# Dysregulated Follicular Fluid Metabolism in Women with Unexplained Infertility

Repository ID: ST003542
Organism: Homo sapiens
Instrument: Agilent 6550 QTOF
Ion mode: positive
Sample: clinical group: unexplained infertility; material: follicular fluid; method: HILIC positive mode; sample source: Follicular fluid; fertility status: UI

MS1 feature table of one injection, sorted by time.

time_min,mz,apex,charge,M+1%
2.14,880.7128,4.2e3,-,-
2.14,846.5304,3.9e3,1,52
2.14,860.6051,3.7e3,-,-
2.14,904.7060,3.5e3,-,-
2.14,864.6295,3.3e3,-,-
2.14,902.6918,3.1e3,-,-
2.14,862.6208,2.6e3,-,-
2.19,852.6724,5.8e3,-,-
2.19,866.6415,1.9e3,-,-
2.19,802.5301,1.8e3,-,-
2.19,349.1591,1.6e3,-,-
2.26,296.2063,1.6e3,-,-
2.30,754.5296,3.6e3,1,57
2.30,764.5460,2.9e3,-,-
2.30,506.3548,2.8e3,-,-
2.30,716.5474,2.3e3,-,-
2.30,845.6467,1.6e3,-,-
2.38,730.5300,5.4e3,-,-
2.38,778.5318,2.2e3,-,-
2.38,979.6368,1.7e3,-,-
2.38,310.3074,1.4e3,-,-
2.43,838.5030,4.7e3,1,51
2.43,991.6628,4.6e3,1,56
2.43,980.6500,3.8e3,1,55
2.43,226.1775,3.8e3,-,-
2.43,826.5671,2.6e3,-,-
2.43,854.6882,2.4e3,-,-
2.43,868.5403,2.0e3,-,-
2.48,134.0698,5.6e3,-,-
2.48,679.5042,3.8e3,-,-
2.48,844.6447,3.0e3,-,-
2.53,562.3227,5.4e3,-,-
2.53,509.3745,2.6e3,-,-
2.53,560.3072,2.2e3,-,-
2.59,589.4538,2.6e3,-,-
2.64,652.4065,2.8e3,-,-
2.64,567.5671,2.1e3,-,-
2.64,430.2401,2.0e3,-,-
2.69,455.2971,2.3e3,-,-
2.74,459.2441,4.6e3,-,-
